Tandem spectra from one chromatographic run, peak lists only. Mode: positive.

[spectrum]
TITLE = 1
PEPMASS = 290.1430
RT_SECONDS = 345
│ mass │ RelativeIntensity │
│ 138.0939 │ 57.3 │
│ 149.0250 │ 65.3 │
│ 150.0328 │ 33.2 │
│ 166.0497 │ 100.0 │
│ 166.0591 │ 28.9 │
│ 166.0799 │ 24.1 │
│ 167.0069 │ 23.5 │
│ 167.0563 │ 44.9 │
│ 168.0902 │ 25.2 │
│ 191.0098 │ 40.7 │
│ 244.1656 │ 26.2 │
│ 249.1280 │ 23.0 │
│ 272.2169 │ 38.3 │
│ 272.2372 │ 40.6 │

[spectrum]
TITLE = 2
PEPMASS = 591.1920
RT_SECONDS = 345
│ mass │ RelativeIntensity │
│ 337.2400 │ 53.8 │
│ 416.3102 │ 47.0 │
│ 433.3554 │ 100.0 │
│ 434.3097 │ 41.0 │
│ 510.2081 │ 80.3 │

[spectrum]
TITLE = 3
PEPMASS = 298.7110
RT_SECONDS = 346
│ mass │ RelativeIntensity │
│ 79.0546 │ 7.0 │
│ 83.0861 │ 6.4 │
│ 97.0684 │ 5.0 │
│ 100.1122 │ 22.3 │
│ 114.0918 │ 100.0 │
│ 114.0986 │ 24.2 │
│ 115.0943 │ 10.2 │
│ 138.1275 │ 16.3 │
│ 139.1323 │ 5.1 │
│ 166.1186 │ 5.4 │
│ 166.1280 │ 9.7 │
│ 200.1538 │ 6.1 │
│ 255.2509 │ 5.3 │
│ 265.2263 │ 4.6 │

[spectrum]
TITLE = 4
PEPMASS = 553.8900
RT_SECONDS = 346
│ mass │ RelativeIntensity │
│ 114.0911 │ 100.0 │
│ 184.1774 │ 20.4 │
│ 209.1686 │ 20.2 │
│ 210.1488 │ 20.7 │
│ 211.1559 │ 37.4 │
│ 228.1539 │ 18.3 │
│ 266.2177 │ 37.4 │
│ 324.7585 │ 20.2 │
│ 359.7805 │ 19.4 │
│ 381.8142 │ 17.7 │
│ 444.8181 │ 17.2 │
│ 454.3410 │ 19.5 │
│ 481.3847 │ 30.7 │
│ 523.3891 │ 18.8 │

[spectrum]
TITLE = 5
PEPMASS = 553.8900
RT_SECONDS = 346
│ mass │ RelativeIntensity │
│ 114.0974 │ 100.0 │
│ 210.1475 │ 50.7 │
│ 254.2237 │ 25.3 │
│ 266.2180 │ 25.6 │
│ 268.2154 │ 47.8 │
│ 299.1303 │ 27.2 │
│ 300.1392 │ 30.6 │
│ 341.2464 │ 76.3 │
│ 355.2281 │ 29.4 │
│ 381.3116 │ 28.5 │
│ 416.3393 │ 27.2 │
│ 481.3698 │ 62.1 │
│ 482.3773 │ 38.3 │
│ 544.8925 │ 27.2 │

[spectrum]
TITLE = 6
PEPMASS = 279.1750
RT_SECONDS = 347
│ mass │ RelativeIntensity │
│ 134.0965 │ 8.5 │
│ 136.1134 │ 10.9 │
│ 146.0954 │ 9.0 │
│ 161.1060 │ 12.2 │
│ 161.1152 │ 6.7 │
│ 162.0913 │ 100.0 │
│ 163.0945 │ 4.3 │
│ 164.1073 │ 3.8 │
│ 179.1181 │ 7.0 │
│ 201.0465 │ 34.6 │
│ 226.1604 │ 4.2 │
│ 243.1864 │ 31.7 │
│ 261.1964 │ 53.6 │
│ 262.2002 │ 7.2 │

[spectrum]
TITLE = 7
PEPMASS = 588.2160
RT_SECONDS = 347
│ mass │ RelativeIntensity │
│ 61.0303 │ 25.5 │
│ 91.0371 │ 10.4 │
│ 104.1104 │ 9.1 │
│ 109.0528 │ 7.9 │
│ 121.0525 │ 94.6 │
│ 139.0651 │ 8.7 │
│ 151.0609 │ 100.0 │
│ 152.0627 │ 9.0 │
│ 181.0720 │ 92.5 │
│ 211.0847 │ 56.5 │
│ 241.0825 │ 13.4 │
│ 241.0952 │ 72.6 │
│ 242.0968 │ 8.6 │
│ 329.2328 │ 10.0 │

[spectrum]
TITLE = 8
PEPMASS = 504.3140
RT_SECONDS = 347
│ mass │ RelativeIntensity │
│ 114.0902 │ 46.3 │
│ 127.0802 │ 29.4 │
│ 134.0500 │ 70.6 │
│ 144.1025 │ 100.0 │
│ 145.0455 │ 28.8 │
│ 216.1366 │ 66.6 │
│ 270.1391 │ 35.6 │
│ 275.2056 │ 79.1 │
│ 283.7147 │ 32.2 │
│ 288.1352 │ 42.7 │
│ 288.1486 │ 81.0 │
│ 405.1707 │ 53.7 │
│ 441.2911 │ 31.7 │
│ 448.8062 │ 36.1 │

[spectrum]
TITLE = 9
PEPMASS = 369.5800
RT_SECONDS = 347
│ mass │ RelativeIntensity │
│ 85.0677 │ 18.0 │
│ 100.1124 │ 21.9 │
│ 112.1166 │ 45.5 │
│ 114.0913 │ 100.0 │
│ 115.1002 │ 22.5 │
│ 138.1269 │ 19.2 │
│ 141.1241 │ 31.7 │
│ 143.0855 │ 18.1 │
│ 209.1597 │ 20.1 │
│ 210.1473 │ 34.7 │
│ 220.1906 │ 19.2 │
│ 287.1856 │ 31.4 │
│ 300.0823 │ 21.4 │
│ 326.2937 │ 20.0 │

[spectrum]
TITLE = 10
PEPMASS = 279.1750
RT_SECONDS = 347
│ mass │ RelativeIntensity │
│ 134.0992 │ 10.4 │
│ 136.1134 │ 18.2 │
│ 146.0939 │ 5.6 │
│ 146.1021 │ 6.3 │
│ 161.1078 │ 15.8 │
│ 162.0919 │ 100.0 │
│ 163.0925 │ 5.1 │
│ 163.1018 │ 5.4 │
│ 179.1196 │ 6.1 │
│ 201.0464 │ 62.5 │
│ 243.1879 │ 38.6 │
│ 244.1922 │ 6.5 │
│ 261.1962 │ 57.9 │
│ 262.2021 │ 6.2 │

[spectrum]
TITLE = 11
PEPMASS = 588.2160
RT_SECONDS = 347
│ mass │ RelativeIntensity │
│ 61.0280 │ 17.9 │
│ 91.0385 │ 32.3 │
│ 121.0470 │ 39.5 │
│ 121.0590 │ 19.9 │
│ 131.0924 │ 17.1 │
│ 151.0576 │ 48.1 │
│ 151.0650 │ 43.1 │
│ 181.0706 │ 73.1 │
│ 181.0809 │ 39.4 │
│ 182.0757 │ 20.8 │
│ 211.0795 │ 94.7 │
│ 241.0899 │ 100.0 │
│ 302.2145 │ 29.9 │
│ 426.1486 │ 29.1 │

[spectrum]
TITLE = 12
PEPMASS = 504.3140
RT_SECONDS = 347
│ mass │ RelativeIntensity │
│ 114.0936 │ 47.6 │
│ 144.0981 │ 35.7 │
│ 224.2109 │ 45.1 │
│ 233.0452 │ 27.5 │
│ 246.2129 │ 81.9 │
│ 247.1843 │ 53.8 │
│ 256.1104 │ 28.7 │
│ 270.1353 │ 27.5 │
│ 288.1465 │ 100.0 │
│ 378.1563 │ 38.6 │
│ 378.1866 │ 48.0 │
│ 416.2639 │ 50.3 │
│ 467.2809 │ 35.7 │
│ 486.2456 │ 41.5 │

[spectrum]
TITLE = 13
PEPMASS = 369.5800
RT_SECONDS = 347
│ mass │ RelativeIntensity │
│ 96.0801 │ 9.7 │
│ 100.1079 │ 12.9 │
│ 112.1175 │ 10.6 │
│ 114.0842 │ 12.9 │
│ 114.0954 │ 100.0 │
│ 149.0158 │ 10.0 │
│ 167.0689 │ 13.1 │
│ 182.1585 │ 13.8 │
│ 196.1659 │ 20.7 │
│ 210.1389 │ 11.4 │
│ 210.1540 │ 17.4 │
│ 213.1942 │ 12.4 │
│ 310.1895 │ 10.8 │
│ 325.1059 │ 12.0 │

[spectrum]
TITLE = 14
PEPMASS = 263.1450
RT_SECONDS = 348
│ mass │ RelativeIntensity │
│ 135.0909 │ 3.4 │
│ 136.0711 │ 7.6 │
│ 136.0787 │ 13.7 │
│ 153.1028 │ 4.4 │
│ 163.0875 │ 10.6 │
│ 164.0717 │ 10.9 │
│ 181.0970 │ 100.0 │
│ 182.1025 │ 9.0 │

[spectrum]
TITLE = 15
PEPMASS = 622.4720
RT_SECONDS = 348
│ mass │ RelativeIntensity │
│ 112.1139 │ 11.6 │
│ 133.0874 │ 9.3 │
│ 228.1555 │ 8.4 │
│ 392.3172 │ 14.2 │
│ 395.3386 │ 8.9 │
│ 491.3977 │ 11.2 │
│ 494.1541 │ 9.5 │
│ 550.3270 │ 13.7 │
│ 556.0488 │ 9.5 │
│ 556.3890 │ 8.9 │
│ 599.7715 │ 18.2 │
│ 604.4798 │ 100.0 │
│ 605.4855 │ 75.6 │
│ 606.4994 │ 8.6 │

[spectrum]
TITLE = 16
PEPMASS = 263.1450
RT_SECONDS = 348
│ mass │ RelativeIntensity │
│ 136.0764 │ 13.9 │
│ 154.0889 │ 3.5 │
│ 163.0909 │ 9.1 │
│ 164.0707 │ 5.5 │
│ 181.0983 │ 100.0 │

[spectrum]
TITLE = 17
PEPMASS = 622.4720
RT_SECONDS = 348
│ mass │ RelativeIntensity │
│ 278.1578 │ 13.6 │
│ 279.2036 │ 12.3 │
│ 360.1733 │ 12.5 │
│ 393.2197 │ 12.3 │
│ 412.2385 │ 12.8 │
│ 415.2378 │ 11.7 │
│ 491.3946 │ 13.6 │
│ 520.1603 │ 18.0 │
│ 520.3114 │ 11.4 │
│ 556.8372 │ 12.3 │
│ 604.4824 │ 100.0 │
│ 605.2285 │ 14.7 │
│ 605.2849 │ 18.5 │
│ 605.4857 │ 36.9 │

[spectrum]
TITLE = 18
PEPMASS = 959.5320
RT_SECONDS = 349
│ mass │ RelativeIntensity │
│ 421.3500 │ 30.8 │
│ 423.3306 │ 14.3 │
│ 439.3463 │ 31.7 │
│ 439.3645 │ 52.3 │
│ 440.3566 │ 21.8 │
│ 441.3367 │ 34.5 │
│ 457.3684 │ 100.0 │
│ 458.3724 │ 29.2 │
│ 615.3884 │ 22.4 │
│ 615.4109 │ 15.1 │
│ 621.4370 │ 16.9 │
│ 651.4219 │ 12.0 │
│ 813.4731 │ 19.3 │
│ 959.5399 │ 14.2 │

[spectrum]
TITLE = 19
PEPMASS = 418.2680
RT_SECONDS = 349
│ mass │ RelativeIntensity │
│ 182.1281 │ 4.6 │
│ 224.1216 │ 3.7 │
│ 300.1985 │ 5.1 │
│ 318.2123 │ 21.6 │
│ 336.2178 │ 100.0 │
│ 337.2181 │ 16.2 │

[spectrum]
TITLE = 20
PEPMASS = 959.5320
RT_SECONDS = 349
│ mass │ RelativeIntensity │
│ 340.8853 │ 17.1 │
│ 439.3583 │ 100.0 │
│ 440.3647 │ 54.9 │
│ 441.3353 │ 44.1 │
│ 441.3484 │ 21.3 │
│ 457.3624 │ 74.1 │
│ 457.3811 │ 52.3 │
│ 458.3590 │ 35.8 │
│ 599.3676 │ 20.6 │
│ 615.3920 │ 15.1 │
│ 616.3930 │ 23.9 │
│ 732.5610 │ 19.4 │
│ 813.4808 │ 23.9 │
│ 959.5446 │ 23.4 │

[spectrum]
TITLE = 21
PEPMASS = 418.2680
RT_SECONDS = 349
│ mass │ RelativeIntensity │
│ 114.0910 │ 4.4 │
│ 318.2082 │ 23.8 │
│ 336.2173 │ 100.0 │
│ 337.2151 │ 7.7 │
│ 337.2304 │ 8.7 │

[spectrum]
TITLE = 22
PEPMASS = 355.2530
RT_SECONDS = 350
│ mass │ RelativeIntensity │
│ 100.1140 │ 29.8 │
│ 112.1125 │ 19.1 │
│ 114.0924 │ 100.0 │
│ 114.1010 │ 35.0 │
│ 138.1302 │ 15.2 │
│ 166.1215 │ 19.2 │
│ 166.1306 │ 18.4 │
│ 184.1359 │ 15.7 │
│ 210.1484 │ 17.3 │
│ 239.1736 │ 16.8 │
│ 254.8725 │ 23.6 │
│ 265.2272 │ 27.3 │
│ 265.2408 │ 19.1 │
│ 297.1838 │ 33.6 │

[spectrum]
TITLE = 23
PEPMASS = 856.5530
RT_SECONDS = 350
│ mass │ RelativeIntensity │
│ 133.0795 │ 10.5 │
│ 133.0877 │ 14.7 │
│ 133.0943 │ 7.6 │
│ 177.1190 │ 34.3 │
│ 275.1847 │ 10.0 │
│ 319.2251 │ 7.8 │
│ 381.2432 │ 7.0 │
│ 537.5491 │ 7.3 │
│ 557.3821 │ 8.2 │
│ 630.2480 │ 9.0 │
│ 839.5247 │ 100.0 │
│ 840.5253 │ 40.7 │
│ 840.5583 │ 13.0 │
│ 856.5555 │ 41.5 │

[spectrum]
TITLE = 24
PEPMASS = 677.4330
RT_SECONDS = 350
│ mass │ RelativeIntensity │
│ 247.0654 │ 63.9 │
│ 269.0846 │ 65.0 │
│ 402.1680 │ 59.8 │
│ 425.2039 │ 100.0 │
│ 473.0951 │ 50.5 │
│ 479.7620 │ 51.5 │
│ 483.2128 │ 59.8 │
│ 521.1581 │ 73.2 │
│ 552.6542 │ 50.5 │
│ 597.3332 │ 52.6 │
│ 649.4082 │ 98.0 │
│ 655.9315 │ 65.0 │
│ 668.2850 │ 65.0 │
│ 669.9904 │ 86.6 │

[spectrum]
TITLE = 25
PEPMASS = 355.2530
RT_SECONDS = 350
│ mass │ RelativeIntensity │
│ 97.0688 │ 26.8 │
│ 100.1124 │ 48.6 │
│ 112.1132 │ 27.0 │
│ 114.0916 │ 100.0 │
│ 149.0244 │ 15.5 │
│ 156.1049 │ 18.2 │
│ 166.1284 │ 14.6 │
│ 192.1832 │ 17.1 │
│ 196.1785 │ 13.4 │
│ 238.2216 │ 23.6 │
│ 257.2138 │ 28.4 │
│ 265.2303 │ 32.8 │
│ 266.2149 │ 20.0 │
│ 355.2490 │ 20.1 │

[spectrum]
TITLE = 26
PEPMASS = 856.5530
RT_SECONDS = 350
│ mass │ RelativeIntensity │
│ 113.0948 │ 32.8 │
│ 113.1036 │ 55.2 │
│ 133.0853 │ 48.6 │
│ 177.1156 │ 19.1 │
│ 219.1271 │ 22.5 │
│ 271.0702 │ 21.5 │
│ 363.2398 │ 22.5 │
│ 485.3137 │ 19.6 │
│ 807.3682 │ 20.6 │
│ 830.4313 │ 22.0 │
│ 839.5073 │ 93.1 │
│ 839.5336 │ 100.0 │
│ 840.5171 │ 86.5 │
│ 847.7645 │ 19.1 │

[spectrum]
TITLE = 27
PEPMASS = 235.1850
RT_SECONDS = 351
│ mass │ RelativeIntensity │
│ 71.0596 │ 20.7 │
│ 71.0653 │ 5.8 │
│ 136.1144 │ 100.0 │
│ 137.1174 │ 5.4 │
│ 137.1237 │ 4.7 │
│ 138.9740 │ 4.7 │
│ 153.1376 │ 20.7 │
│ 153.1441 │ 24.4 │
│ 175.9267 │ 5.0 │
│ 218.0963 │ 5.3 │
│ 219.0962 │ 4.3 │
│ 220.1194 │ 8.2 │
│ 221.1202 │ 17.4 │
│ 223.1239 │ 4.3 │

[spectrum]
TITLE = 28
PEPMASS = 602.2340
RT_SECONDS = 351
│ mass │ RelativeIntensity │
│ 105.0529 │ 23.7 │
│ 121.0515 │ 100.0 │
│ 135.0647 │ 20.6 │
│ 151.0595 │ 24.6 │
│ 151.0673 │ 12.3 │
│ 165.0768 │ 31.8 │
│ 181.0741 │ 55.1 │
│ 195.0876 │ 53.4 │
│ 211.0799 │ 17.4 │
│ 225.0933 │ 12.9 │
│ 241.0842 │ 13.8 │
│ 255.1093 │ 17.4 │
│ 526.7707 │ 13.6 │
│ 585.2435 │ 12.5 │

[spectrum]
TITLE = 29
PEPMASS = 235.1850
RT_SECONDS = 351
│ mass │ RelativeIntensity │
│ 71.0560 │ 3.5 │
│ 71.0614 │ 9.5 │
│ 79.0537 │ 3.7 │
│ 91.0586 │ 3.7 │
│ 109.1065 │ 3.7 │
│ 126.1287 │ 3.5 │
│ 136.1122 │ 100.0 │
│ 152.0394 │ 3.7 │
│ 153.1390 │ 43.5 │
│ 193.0794 │ 7.1 │
│ 193.0907 │ 8.4 │
│ 220.0943 │ 4.2 │
│ 221.1311 │ 7.7 │
│ 233.1126 │ 5.3 │

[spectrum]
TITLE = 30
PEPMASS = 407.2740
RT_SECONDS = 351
│ mass │ RelativeIntensity │
│ 100.1179 │ 23.8 │
│ 114.0902 │ 100.0 │
│ 114.0952 │ 34.5 │
│ 148.1212 │ 33.9 │
│ 149.0325 │ 27.2 │
│ 196.1719 │ 23.5 │
│ 210.1495 │ 39.1 │
│ 213.2009 │ 31.3 │
│ 239.1781 │ 27.9 │
│ 271.0265 │ 20.5 │
│ 283.1219 │ 24.2 │
│ 295.1640 │ 22.0 │
│ 322.2566 │ 20.7 │
│ 392.3135 │ 20.1 │

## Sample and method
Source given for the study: cover crops
Preparation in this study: Root exudates analyzed by UPLC coupled to Xevo G2-XS Q-TOF mass spectrometer in fast DDA mode.
Material: root exudate
Study: CoverCrop RootExudates LCMS/MS DDA
